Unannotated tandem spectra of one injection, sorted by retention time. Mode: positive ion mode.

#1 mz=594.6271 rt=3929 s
239.1937 | 10
254.2105 | 8
267.2205 | 17
310.3663 | 8
323.3223 | 14
356.4329 | 6
536.6661 | 78
559.5192 | 12
576.7466 | 100
577.6404 | 63

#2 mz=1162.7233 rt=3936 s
418.7119 | 76
653.6385 | 45
778.8658 | 65
808.9392 | 41
820.8059 | 81
837.8122 | 67
877.7850 | 47
878.9270 | 64
1103.5826 | 100
1144.3943 | 44

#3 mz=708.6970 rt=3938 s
409.4125 | 14
411.4436 | 6
575.5695 | 4
603.7431 | 12
632.7343 | 86
650.7316 | 100
652.7073 | 4
663.4754 | 35
690.6143 | 17
691.6624 | 12

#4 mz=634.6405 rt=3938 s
252.2689 | 11
253.2724 | 13
264.2688 | 77
265.2720 | 100
266.2753 | 35
282.2794 | 20
283.2826 | 24
284.2856 | 8
616.6310 | 6
634.6409 | 5

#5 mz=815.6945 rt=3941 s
184.0542 | 100
185.0090 | 15
186.0987 | 5
797.9032 | 21

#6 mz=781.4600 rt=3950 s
340.0212 | 19
389.4233 | 44
392.3624 | 4
406.2496 | 2
407.4496 | 100
639.7131 | 4
640.7097 | 6
721.5864 | 6
722.6901 | 4
764.3489 | 21

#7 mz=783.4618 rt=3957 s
339.9996 | 17
341.9873 | 17
390.4669 | 46
407.4865 | 100
408.4664 | 77
409.4725 | 62
723.5812 | 60
724.5964 | 28
765.5816 | 22
766.4801 | 33

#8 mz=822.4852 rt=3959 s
184.0024 | 100
264.3302 | 4
526.3577 | 4
554.4550 | 3
639.6398 | 7
642.7734 | 10
762.1327 | 4
762.7745 | 15
763.6578 | 46
804.8484 | 4

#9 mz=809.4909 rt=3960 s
124.9998 | 7
146.9818 | 36
184.0734 | 100
185.0770 | 6
586.5914 | 5
603.5336 | 3
626.5839 | 65
750.5797 | 4

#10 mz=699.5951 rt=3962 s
269.2281 | 5
312.3400 | 3
357.2754 | 58
375.3235 | 17
411.4382 | 4
429.3109 | 100
641.7472 | 6
680.7693 | 7
681.6904 | 51
682.7234 | 3

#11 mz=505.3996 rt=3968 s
123.1075 | 54
151.1032 | 94
193.1827 | 69
281.2597 | 55
337.3765 | 47
365.3981 | 57
486.8615 | 100
488.4570 | 86
496.2365 | 51
497.1374 | 82

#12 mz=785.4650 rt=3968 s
184.0415 | 100
390.4704 | 6
409.6790 | 8
601.7933 | 21
602.7681 | 8
644.8468 | 9
725.6317 | 96
726.6351 | 52
766.8718 | 11
767.8900 | 25

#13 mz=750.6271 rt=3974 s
124.9998 | 3
146.9820 | 3
184.0735 | 100
185.0771 | 24
186.0778 | 9
626.5842 | 16

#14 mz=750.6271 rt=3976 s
183.9960 | 100
184.9827 | 24
185.9256 | 8
364.3420 | 5
387.3602 | 3
390.2979 | 6
626.7509 | 36
732.7432 | 3

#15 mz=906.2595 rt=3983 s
149.0450 | 96
221.0846 | 99
225.0433 | 75
239.0952 | 38
281.0514 | 75
285.0099 | 76
299.0620 | 68
341.0180 | 97
355.0703 | 68
359.0288 | 100

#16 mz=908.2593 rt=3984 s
149.0450 | 74
221.0846 | 90
225.0433 | 54
281.0514 | 53
299.0620 | 50
341.0178 | 73
355.0704 | 100
356.0707 | 50
357.0677 | 54
359.0287 | 73

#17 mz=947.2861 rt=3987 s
520.5663 | 58
816.9716 | 61
861.8895 | 83
862.8768 | 52
866.0071 | 45
886.8093 | 60
887.8436 | 86
888.9399 | 93
928.9750 | 100
929.9772 | 94

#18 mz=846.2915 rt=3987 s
149.0450 | 53
184.0735 | 38
221.0846 | 100
222.0851 | 32
225.0432 | 71
226.0433 | 21
239.0952 | 40
281.0513 | 31
295.1033 | 22
299.0620 | 28

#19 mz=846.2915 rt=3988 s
149.0451 | 45
184.0737 | 19
207.0328 | 13
221.0848 | 100
225.0434 | 70
239.0954 | 39
281.0515 | 36
295.1035 | 26
299.0622 | 32
355.0707 | 13

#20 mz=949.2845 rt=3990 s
264.2505 | 22
502.5800 | 23
863.8365 | 20
864.7629 | 82
888.7565 | 31
889.6949 | 100
890.8468 | 36
931.0976 | 28
932.0178 | 34
932.8871 | 19

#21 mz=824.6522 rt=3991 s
183.9821 | 77
551.6534 | 2
641.6990 | 9
683.7614 | 3
764.7098 | 31
765.6779 | 100
781.7206 | 4

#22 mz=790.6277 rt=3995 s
183.9806 | 100
184.9834 | 12
185.9592 | 4
605.6165 | 14
649.6899 | 5
666.7230 | 7
731.3751 | 2
771.8517 | 3
772.8419 | 4

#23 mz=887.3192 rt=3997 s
184.0062 | 14
478.5159 | 12
504.4487 | 11
630.9100 | 12
704.8293 | 20
826.6014 | 34
827.7692 | 100
828.7791 | 35
868.9616 | 39
869.7518 | 50

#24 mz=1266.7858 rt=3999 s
561.5165 | 32
919.9539 | 24
982.1244 | 34
1138.3964 | 33
1152.2772 | 40
1209.6390 | 34
1224.3125 | 25
1232.2872 | 25
1249.4331 | 100
1250.3202 | 64

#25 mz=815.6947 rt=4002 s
184.0088 | 100
184.9746 | 13
186.0449 | 5
797.8131 | 20

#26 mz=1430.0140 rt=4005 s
575.7171 | 64
577.2328 | 54
603.7230 | 58
852.7161 | 100
853.6638 | 71
854.5665 | 61
879.8420 | 58
1225.4969 | 55
1411.5824 | 56
1412.2809 | 71

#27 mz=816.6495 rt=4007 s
184.0111 | 100
185.0208 | 18
185.9797 | 3
632.7420 | 2
675.8495 | 3
676.7947 | 37
757.8181 | 2
758.8790 | 4
799.9162 | 7

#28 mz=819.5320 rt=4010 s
95.0853 | 2
124.9992 | 2
184.0735 | 100
185.0771 | 25
186.0777 | 12
322.0131 | 4
760.5347 | 3

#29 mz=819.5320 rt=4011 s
183.9932 | 28
322.0203 | 21
445.5356 | 45
463.5503 | 100
634.6752 | 31
759.7340 | 7
760.6440 | 31
800.9852 | 9
801.8257 | 23
802.6190 | 12

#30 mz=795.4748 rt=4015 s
184.0307 | 76
611.7783 | 5
612.7799 | 9
654.7542 | 11
735.7147 | 100
736.7125 | 71
738.8489 | 6
739.8359 | 8
776.9849 | 7
777.8768 | 13

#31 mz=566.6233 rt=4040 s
125.0756 | 3
139.0802 | 3
153.1303 | 4
267.3095 | 4
548.7162 | 14
549.6567 | 100

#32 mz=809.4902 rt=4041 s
340.0060 | 18
417.4814 | 51
435.4420 | 100
749.6230 | 6
750.6436 | 19
791.8333 | 6
792.5902 | 11

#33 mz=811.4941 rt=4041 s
146.9818 | 48
184.0735 | 100
605.5513 | 17
627.5270 | 36
627.5936 | 22
628.5338 | 18
751.4912 | 16
751.6038 | 24
752.5010 | 7
752.6096 | 11

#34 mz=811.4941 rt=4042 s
184.0282 | 11
340.0580 | 3
417.5043 | 5
435.4920 | 11
627.6721 | 14
628.7252 | 8
751.6694 | 100
752.7104 | 48
793.7293 | 3
794.6901 | 2

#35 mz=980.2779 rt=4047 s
149.0449 | 100
221.0845 | 92
225.0431 | 74
281.0511 | 94
282.0519 | 45
299.0618 | 77
341.0176 | 79
355.0701 | 89
359.0287 | 80
415.0369 | 42

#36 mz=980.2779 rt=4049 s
149.0449 | 91
221.0845 | 100
225.0430 | 70
281.0512 | 97
285.0097 | 42
299.0618 | 91
341.0178 | 96
355.0702 | 91
359.0287 | 89
415.0371 | 48

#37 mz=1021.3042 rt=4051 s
331.1176 | 20
389.9989 | 64
497.7022 | 31
498.6649 | 38
525.7962 | 44
526.8111 | 21
838.8260 | 19
962.6467 | 100
963.7565 | 60
1004.0123 | 27

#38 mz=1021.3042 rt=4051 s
184.0735 | 32
328.9589 | 20
329.9606 | 40
330.9610 | 100
389.0338 | 11
390.0339 | 28
496.5450 | 42
497.5490 | 33
524.5760 | 36
525.5815 | 34

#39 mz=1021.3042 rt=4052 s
331.0892 | 9
390.0563 | 13
496.7178 | 77
497.7277 | 68
524.7259 | 83
525.7710 | 100
838.9196 | 13
961.8094 | 41
962.8102 | 65
1004.0410 | 9

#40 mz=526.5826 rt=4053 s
507.8723 | 65
508.8387 | 4
526.5814 | 100

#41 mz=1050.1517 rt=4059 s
524.7962 | 56
525.7258 | 100
526.6681 | 44

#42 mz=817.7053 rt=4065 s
184.0249 | 100
184.9977 | 24
185.9959 | 9
799.0269 | 2
799.8344 | 23

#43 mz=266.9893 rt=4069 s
108.9934 | 13
123.0862 | 21
168.9931 | 45
207.1353 | 26
209.1842 | 13
211.1750 | 8
225.1452 | 13
231.2304 | 16
239.2063 | 8
249.2322 | 100

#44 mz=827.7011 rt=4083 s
183.9653 | 100
184.9373 | 4
575.5226 | 4
591.4302 | 3
767.8470 | 4
768.6689 | 6
809.7882 | 34
818.4989 | 2

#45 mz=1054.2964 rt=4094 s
149.0450 | 59
221.0845 | 79
225.0432 | 50
281.0513 | 68
285.0097 | 38
299.0618 | 64
341.0178 | 49
355.0702 | 100
359.0289 | 52
415.0370 | 32

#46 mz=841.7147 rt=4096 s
184.0220 | 100
184.8899 | 2
495.5418 | 3
496.5995 | 3
781.8053 | 10
782.8624 | 7
823.2874 | 3
823.9082 | 29
824.9397 | 2

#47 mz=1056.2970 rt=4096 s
149.0448 | 89
221.0844 | 100
225.0430 | 59
239.0951 | 36
281.0512 | 77
285.0101 | 42
299.0618 | 79
341.0175 | 47
355.0701 | 97
359.0287 | 48

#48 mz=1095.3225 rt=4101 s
492.6010 | 32
735.8109 | 20
912.6586 | 24
1002.4431 | 22
1034.2142 | 39
1036.0352 | 49
1037.5967 | 22
1051.9794 | 21
1078.1517 | 100
1079.1508 | 63

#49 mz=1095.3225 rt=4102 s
490.4206 | 19
1007.3080 | 26
1008.4477 | 19
1032.9645 | 19
1034.2408 | 37
1035.0251 | 26
1036.0415 | 24
1037.1765 | 24
1077.1853 | 100
1078.1522 | 48

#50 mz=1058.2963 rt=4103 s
281.1365 | 37
283.0896 | 37
355.0314 | 82
356.0877 | 66
357.0670 | 100
358.1584 | 34
430.0929 | 36
431.1577 | 43
1020.7740 | 37
1022.8655 | 85

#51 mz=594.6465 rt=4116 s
254.2702 | 11
267.2833 | 13
282.3054 | 30
295.2339 | 16
296.3234 | 15
300.3032 | 100
314.3777 | 13
356.4370 | 11
576.7363 | 73
577.6322 | 57

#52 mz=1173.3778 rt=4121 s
250.9232 | 4
524.6733 | 6
538.6653 | 4
650.8928 | 100
652.7815 | 5
878.8099 | 6
921.7603 | 10
1032.1450 | 4
1115.9889 | 5
1156.9030 | 9

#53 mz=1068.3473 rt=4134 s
149.0448 | 56
207.0328 | 14
221.0843 | 100
222.0851 | 23
225.0430 | 85
226.0429 | 15
239.0950 | 42
281.0512 | 40
282.0507 | 14
299.0613 | 33

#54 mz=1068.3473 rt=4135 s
147.0655 | 8
149.0448 | 50
207.0319 | 14
221.0843 | 100
225.0430 | 79
239.0951 | 34
281.0510 | 35
295.1033 | 16
299.0618 | 31
355.0696 | 12

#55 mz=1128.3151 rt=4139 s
149.0448 | 90
221.0844 | 98
225.0430 | 67
281.0510 | 72
285.0095 | 49
299.0617 | 69
341.0175 | 65
355.0703 | 100
356.0711 | 46
359.0286 | 73

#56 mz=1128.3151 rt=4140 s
149.0450 | 70
221.0846 | 96
225.0432 | 67
239.0950 | 39
281.0513 | 79
285.0098 | 48
299.0620 | 71
341.0181 | 69
355.0703 | 100
359.0290 | 72

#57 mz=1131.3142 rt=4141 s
149.0450 | 89
221.0844 | 100
225.0433 | 70
239.0948 | 47
281.0512 | 66
299.0616 | 68
341.0178 | 58
355.0703 | 72
356.0700 | 51
359.0289 | 50

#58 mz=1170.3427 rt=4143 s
776.6246 | 27
815.8416 | 50
895.8806 | 32
897.8745 | 26
1000.9593 | 45
1077.7725 | 33
1092.4275 | 65
1096.3707 | 31
1109.3284 | 55
1153.1409 | 100

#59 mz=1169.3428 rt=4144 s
308.3292 | 26
529.9816 | 29
532.5216 | 31
593.4041 | 25
731.6379 | 25
995.5641 | 30
1016.9844 | 27
1067.9781 | 40
1127.2330 | 25
1151.3132 | 100

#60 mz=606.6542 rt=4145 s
284.2895 | 94
298.3717 | 14
312.3766 | 9
340.4094 | 100
551.3479 | 7
570.7693 | 5
588.7719 | 36
589.7628 | 27

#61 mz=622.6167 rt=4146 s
103.0388 | 4
267.2682 | 100
282.3157 | 29
295.2996 | 5
300.3264 | 5
323.3309 | 86
356.3889 | 5
370.3316 | 12
591.6271 | 8
622.6091 | 97

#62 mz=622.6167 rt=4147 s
267.2823 | 78
282.3405 | 30
295.3484 | 5
300.3619 | 11
323.3814 | 100
370.3970 | 8
591.7321 | 9
592.8192 | 3
604.8239 | 14
605.7908 | 13

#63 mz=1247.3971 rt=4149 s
282.0989 | 37
355.2079 | 55
369.2648 | 100
429.1805 | 41
505.1233 | 34
616.5252 | 35
696.9699 | 33
816.3049 | 37
1045.9974 | 33
1186.4735 | 37

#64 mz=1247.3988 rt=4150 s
281.1108 | 63
295.1364 | 43
325.0189 | 50
355.1568 | 74
369.2410 | 42
429.2059 | 72
430.1747 | 35
1201.5435 | 28
1229.6154 | 100
1230.3618 | 51

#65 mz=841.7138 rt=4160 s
184.0234 | 100
781.7610 | 10
782.7456 | 13
783.7993 | 7
823.8193 | 34

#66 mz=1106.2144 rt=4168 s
296.3317 | 5
297.3352 | 4
535.6019 | 2
552.6094 | 58
553.6122 | 100
554.6152 | 45
555.6169 | 5

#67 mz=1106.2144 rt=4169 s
553.0229 | 93
553.7027 | 100
554.4945 | 32

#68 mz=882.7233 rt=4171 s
535.6624 | 19
537.5393 | 25
561.6147 | 34
563.6617 | 62
741.9001 | 42
822.7983 | 24
823.6765 | 25
839.9216 | 30
864.9479 | 37
865.8490 | 100

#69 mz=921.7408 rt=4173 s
552.6993 | 100
575.5892 | 43
576.5980 | 70
600.5797 | 7
622.6182 | 7
624.6148 | 5
648.5853 | 6
649.6368 | 5
650.6275 | 11
904.8563 | 33

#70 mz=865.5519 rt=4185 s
340.0416 | 15
491.5789 | 100
552.6694 | 5
681.7916 | 10
682.8148 | 4
805.6720 | 93
806.7408 | 65
807.6921 | 18
848.0455 | 10
848.7808 | 5

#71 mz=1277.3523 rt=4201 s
281.1471 | 29
325.0139 | 21
341.0552 | 30
355.1391 | 100
356.1130 | 38
357.1610 | 29
429.1857 | 69
430.2517 | 32
431.2036 | 35
503.2302 | 25

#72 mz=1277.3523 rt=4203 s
280.9966 | 24
325.0009 | 15
341.0222 | 35
355.0170 | 100
356.0387 | 39
429.1553 | 68
430.1574 | 35
503.2531 | 42
504.2283 | 25
1260.2939 | 18

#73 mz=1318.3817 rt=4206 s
822.7301 | 18
932.0663 | 12
1170.4749 | 21
1230.4257 | 14
1256.6549 | 18
1259.2283 | 15
1287.6288 | 16
1300.2258 | 39
1301.2745 | 34
1318.3755 | 100

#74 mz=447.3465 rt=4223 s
99.1316 | 18
141.0439 | 83
149.0296 | 7
289.1125 | 100
307.1705 | 38
429.4244 | 3
431.1974 | 3

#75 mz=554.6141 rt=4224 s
535.7662 | 100
536.7743 | 7

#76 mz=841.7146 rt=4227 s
183.9992 | 100
586.6890 | 3
756.8162 | 3
781.8886 | 5
782.8617 | 13
783.9052 | 3
822.9390 | 3
823.9136 | 36

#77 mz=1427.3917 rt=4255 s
326.0548 | 25
340.9841 | 65
355.0369 | 100
356.1568 | 33
357.1256 | 27
429.1715 | 98
430.0732 | 71
431.1709 | 44
503.2140 | 39
504.1909 | 31

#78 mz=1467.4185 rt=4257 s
449.4131 | 57
590.7380 | 33
752.3940 | 24
761.1586 | 37
830.9169 | 44
863.6371 | 31
1223.0906 | 100
1309.5748 | 23
1407.4443 | 73
1449.6354 | 99

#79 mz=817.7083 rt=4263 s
184.0336 | 100
185.0299 | 20
186.0266 | 6
799.0563 | 3
799.8767 | 29

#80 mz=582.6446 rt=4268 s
563.8064 | 100
564.8193 | 5

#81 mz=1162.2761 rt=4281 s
563.6318 | 2
580.6396 | 46
581.6429 | 100
582.6457 | 61
583.6483 | 8

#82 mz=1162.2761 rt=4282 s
580.8388 | 53
581.7525 | 100
582.6972 | 49

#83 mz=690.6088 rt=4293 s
95.0850 | 5
97.1005 | 5
109.1015 | 3
111.1165 | 3
123.1168 | 4
184.0733 | 12
284.2943 | 6
312.3260 | 88
340.3575 | 100
368.3877 | 5

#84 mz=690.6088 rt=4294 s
284.3224 | 5
312.3198 | 85
340.3726 | 100
369.3560 | 17
370.4343 | 36
371.4326 | 24
632.5952 | 4
672.0137 | 6
672.8375 | 28
673.7332 | 37

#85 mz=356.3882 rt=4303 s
150.0220 | 3
233.1735 | 2
248.1531 | 2
271.2607 | 3
296.2558 | 5
297.0767 | 2
299.2022 | 5
314.2596 | 3
338.3652 | 100
339.3259 | 34

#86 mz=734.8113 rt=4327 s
155.0961 | 2
169.1490 | 3
183.1169 | 2
183.9368 | 21
195.1520 | 2
197.1138 | 3
370.4150 | 2
536.7258 | 3
716.2361 | 6
717.7143 | 100

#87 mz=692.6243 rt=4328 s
184.0733 | 100
255.9900 | 11
289.8419 | 10
338.3805 | 14
356.3886 | 26
383.0169 | 11
390.6606 | 10
470.2956 | 11
575.6371 | 10
622.0189 | 13

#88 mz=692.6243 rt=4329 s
300.3522 | 4
369.3493 | 31
370.3866 | 75
371.3802 | 45
384.4263 | 4
551.6158 | 2
632.8811 | 4
673.7694 | 5
674.7968 | 27
675.7889 | 100

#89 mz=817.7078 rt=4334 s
184.0143 | 100
185.0046 | 25
186.0043 | 7
581.8662 | 2
799.2018 | 4
799.9140 | 25

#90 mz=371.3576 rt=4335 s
135.1167 | 1
147.1164 | 1
161.1327 | 1
162.1357 | 1
216.1831 | 1
244.2152 | 1
245.2172 | 1
274.2599 | 1
352.3936 | 1
371.3584 | 100

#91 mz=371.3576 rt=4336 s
162.1785 | 56
190.2207 | 54
204.1876 | 53
216.1573 | 64
244.2640 | 100
245.2403 | 59
258.2566 | 53
259.2479 | 79
260.2977 | 82
288.3579 | 64

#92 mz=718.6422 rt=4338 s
184.0735 | 35
340.3576 | 100
577.5181 | 4

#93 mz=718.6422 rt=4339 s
184.1156 | 7
351.3256 | 4
369.4251 | 51
370.4516 | 100
371.4334 | 66
577.6740 | 17
699.8925 | 3
700.8950 | 11
701.8081 | 25

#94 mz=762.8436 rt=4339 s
184.0737 | 13
185.0774 | 1
506.5661 | 8
507.5688 | 1
510.5619 | 1
534.5977 | 4
535.6008 | 1
744.8331 | 4
745.8373 | 1
762.8431 | 100

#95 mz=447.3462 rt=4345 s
85.0132 | 23
99.0295 | 20
141.0407 | 80
148.9300 | 8
166.9881 | 2
287.8465 | 3
289.1014 | 100
307.1681 | 38
429.3492 | 3
431.1415 | 2

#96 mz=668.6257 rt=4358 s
283.3075 | 5
311.3091 | 7
369.4131 | 38
370.3528 | 100
371.3684 | 71
592.6464 | 3
610.6485 | 9
649.7440 | 5
650.8253 | 13
651.6969 | 17

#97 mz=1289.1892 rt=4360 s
431.1994 | 22
487.2886 | 40
543.3548 | 65
725.5425 | 36
962.2390 | 25
1230.4219 | 23
1232.5055 | 34
1244.4773 | 29
1254.7030 | 20
1272.6371 | 100

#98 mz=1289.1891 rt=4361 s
431.2402 | 39
487.2668 | 51
543.3159 | 43
681.9360 | 29
725.7344 | 57
907.7071 | 75
1090.0504 | 27
1229.3970 | 30
1271.4148 | 100
1272.4724 | 48

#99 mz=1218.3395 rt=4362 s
296.3315 | 3
352.3944 | 2
353.3976 | 2
591.6641 | 2
608.6713 | 46
609.6738 | 100
610.6769 | 64
611.6804 | 10

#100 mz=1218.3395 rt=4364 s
609.0414 | 66
609.8804 | 100
610.7704 | 49

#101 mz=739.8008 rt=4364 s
132.1385 | 12
608.6708 | 100
609.6740 | 17

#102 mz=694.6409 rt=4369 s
282.3120 | 5
327.2700 | 11
369.3804 | 44
370.3826 | 100
371.3810 | 65
634.6755 | 2
636.5617 | 3
675.5938 | 5
676.6021 | 11
677.7697 | 31

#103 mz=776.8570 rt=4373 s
155.0326 | 3
169.1426 | 4
183.1808 | 3
183.9982 | 5
370.4352 | 5
385.3237 | 5
392.4020 | 9
757.8820 | 4
759.0771 | 26
759.8925 | 100

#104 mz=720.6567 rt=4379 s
184.0278 | 28
369.4054 | 39
370.4103 | 100
371.3883 | 54
579.7559 | 4
590.8154 | 5
608.7918 | 3
660.7806 | 3
702.7171 | 18
703.8146 | 39

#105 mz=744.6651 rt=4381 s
95.0851 | 3
109.1010 | 3
123.1159 | 3
137.1314 | 3
184.0733 | 100
265.2508 | 3
375.1452 | 15
376.1489 | 8
603.5356 | 19
659.6977 | 3

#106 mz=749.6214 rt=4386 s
124.9997 | 3
184.0734 | 100
185.0770 | 11
369.3516 | 3
381.2762 | 45
749.6204 | 45

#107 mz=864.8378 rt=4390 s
109.1018 | 4
179.9788 | 4
184.0735 | 100
293.2833 | 4
406.8907 | 4
434.3632 | 4
478.8849 | 4
681.6341 | 15
800.3810 | 5
852.2039 | 4

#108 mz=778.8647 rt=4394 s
387.4344 | 5
390.4146 | 6
392.3896 | 13
535.5491 | 6
580.8253 | 5
654.7579 | 18
655.8776 | 16
743.7830 | 28
760.8981 | 29
761.9418 | 100

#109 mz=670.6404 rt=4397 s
369.4092 | 29
370.4460 | 100
411.4361 | 10
425.4330 | 14
552.7212 | 10
553.8224 | 58
634.9843 | 7
635.7452 | 9
652.6440 | 31
653.6961 | 21

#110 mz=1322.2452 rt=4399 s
702.7675 | 28
1049.1567 | 40
1233.6420 | 28
1250.7330 | 54
1259.6807 | 27
1262.5673 | 71
1286.6864 | 46
1291.9362 | 54
1293.0410 | 37
1304.4161 | 100

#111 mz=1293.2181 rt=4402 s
1041.0402 | 47
1041.9771 | 100
1042.9109 | 37
1059.8975 | 19
1066.2693 | 24
1081.9313 | 38
1225.1272 | 30
1234.2109 | 28
1276.5778 | 81
1277.7953 | 20

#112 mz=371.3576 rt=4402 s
204.1459 | 41
216.1699 | 50
234.2679 | 42
243.2370 | 45
244.2098 | 100
258.2057 | 54
259.2118 | 40
260.2140 | 66
274.2469 | 47
288.2976 | 61

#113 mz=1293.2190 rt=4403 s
1042.0625 | 51
1055.9651 | 52
1081.9374 | 94
1209.9080 | 41
1233.6152 | 90
1238.1493 | 84
1257.6262 | 52
1266.1229 | 64
1274.8199 | 89
1275.5481 | 100

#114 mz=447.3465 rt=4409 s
99.0305 | 22
141.0325 | 89
148.9813 | 10
287.1539 | 2
289.1550 | 100
307.1804 | 44
429.4297 | 4
431.1271 | 4

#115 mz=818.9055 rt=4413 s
184.0724 | 4
506.7170 | 16
534.7744 | 16
562.7995 | 46
563.7891 | 7
590.8533 | 18
801.1046 | 100
802.0771 | 35

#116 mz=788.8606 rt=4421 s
184.0012 | 100
185.0667 | 5
552.7060 | 2
753.0780 | 3
754.0108 | 3
770.9813 | 16
771.9282 | 24

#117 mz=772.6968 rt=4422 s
95.0852 | 3
97.1006 | 3
109.1015 | 5
123.1168 | 6
137.1321 | 3
184.0734 | 100
259.0858 | 2
369.3526 | 13
539.9379 | 2
612.0803 | 3

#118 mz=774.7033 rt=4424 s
184.0082 | 43
369.4091 | 45
370.3860 | 100
371.4072 | 46
390.4226 | 4
633.8326 | 3
756.0516 | 5
756.8181 | 8
757.9174 | 32

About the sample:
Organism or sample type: Homo sapiens
Acquired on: LTQ Orbitrap Velos
Preparation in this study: MPLEx chloroform/methanol extraction of cells; lipid (organic) phase dried and analysed by LC-MS/MS on an LTQ Orbitrap Velos, HSS T3 column, positive mode.
Method: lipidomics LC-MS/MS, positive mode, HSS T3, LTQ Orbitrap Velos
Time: 36 h
Treatment: icMERS-CoV infection
Material: primary lung fibroblasts
Study: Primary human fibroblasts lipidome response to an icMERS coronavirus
